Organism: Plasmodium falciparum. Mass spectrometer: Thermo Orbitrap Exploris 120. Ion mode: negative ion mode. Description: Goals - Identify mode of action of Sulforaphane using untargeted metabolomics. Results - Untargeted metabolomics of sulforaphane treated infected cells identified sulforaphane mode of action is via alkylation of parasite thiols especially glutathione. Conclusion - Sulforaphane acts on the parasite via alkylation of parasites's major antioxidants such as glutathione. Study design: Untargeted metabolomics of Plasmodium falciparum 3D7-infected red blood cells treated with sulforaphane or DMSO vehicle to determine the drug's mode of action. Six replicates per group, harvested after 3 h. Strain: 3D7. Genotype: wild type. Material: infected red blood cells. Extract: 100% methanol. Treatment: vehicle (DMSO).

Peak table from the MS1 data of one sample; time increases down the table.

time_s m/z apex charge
750 926.682 1.8e5 -
750 879.366 1.7e5 -
750 308.061 1.5e5 -
750 928.019 1.5e5 -
750 863.364 1.1e5 -
750 738.415 9.4e4 -
750 642.277 8.4e4 2
750 842.713 7.5e4 -
750 662.274 7.2e4 -
751 736.749 1.3e5 -
751 773.737 7.3e4 -
751 879.700 7.0e4 -
752 844.045 1.8e5 -
752 681.103 1.0e5 -
752 1033.983 7.7e4 -
752 844.379 7.0e4 -
752 217.119 6.5e4 -
753 786.733 1.8e5 -
753 782.077 1.6e5 -
753 892.697 1.4e5 -
753 228.924 1.1e5 -
753 752.768 9.7e4 -
753 787.068 8.1e4 -
753 1032.648 7.3e4 -
753 695.762 6.2e4 -
754 857.376 1.7e5 -
754 71.013 1.1e5 -
755 115.004 2.9e5 -
755 1020.653 1.1e5 -
755 998.161 1.0e5 -
755 788.089 9.2e4 -
755 929.374 9.0e4 -
755 96.977 7.0e4 -
755 548.829 6.4e4 -
756 362.051 2.5e5 -
756 963.340 1.9e5 -
756 985.331 1.5e5 -
756 981.669 7.9e4 -
757 228.924 1.5e5 -
758 116.929 6.3e5 -
758 851.403 7.8e4 -
758 914.199 6.7e4 -
759 1004.170 7.9e4 -
759 955.179 7.0e4 -
759 93.001 6.8e4 -
759 386.238 6.4e4 -
760 372.141 2.0e5 -
760 259.022 3.4e5 -
760 696.779 2.0e5 -
760 122.971 1.1e5 -
760 939.708 9.7e4 -
762 979.675 1.8e5 -
762 958.683 7.9e4 -
762 180.926 7.5e4 -
763 789.738 2.7e5 -
763 923.363 1.3e5 -
763 928.718 1.1e5 -
763 808.756 7.9e4 -
763 199.145 6.1e4 -
764 739.258 2.4e5 -
764 633.127 1.4e5 -
764 874.047 1.3e5 -
764 413.006 6.5e4 -
765 368.384 5.6e5 2
765 873.378 5.5e5 -
765 825.060 2.6e5 -
765 825.227 2.4e5 -
765 719.095 2.1e5 -
765 400.885 1.3e5 -
765 980.011 9.7e4 -
765 676.112 9.0e4 -
765 823.744 8.5e4 -
765 188.945 6.2e4 -
766 611.145 4.2e5 -
766 295.907 3.8e5 -
766 613.298 3.1e5 -
766 754.417 2.4e5 -
766 1037.155 1.6e5 -
766 560.817 1.4e5 -
766 400.854 1.1e5 -
766 1014.998 1.1e5 -
766 303.909 1.0e5 -
766 761.254 8.1e4 -
766 294.915 6.7e4 -
766 383.889 6.5e4 -
767 204.971 6.2e5 -
767 760.752 3.6e5 -
767 970.681 2.6e5 -
767 189.943 2.3e5 -
767 684.108 1.7e5 -
767 719.429 1.2e5 -
767 844.077 1.2e5 -
767 872.071 1.1e5 -
767 867.218 8.2e4 -
768 229.935 6.2e5 -
768 654.788 5.3e5 -
768 348.387 5.1e5 -
768 230.936 4.3e5 -
768 666.281 3.8e5 2
768 774.749 1.7e5 -
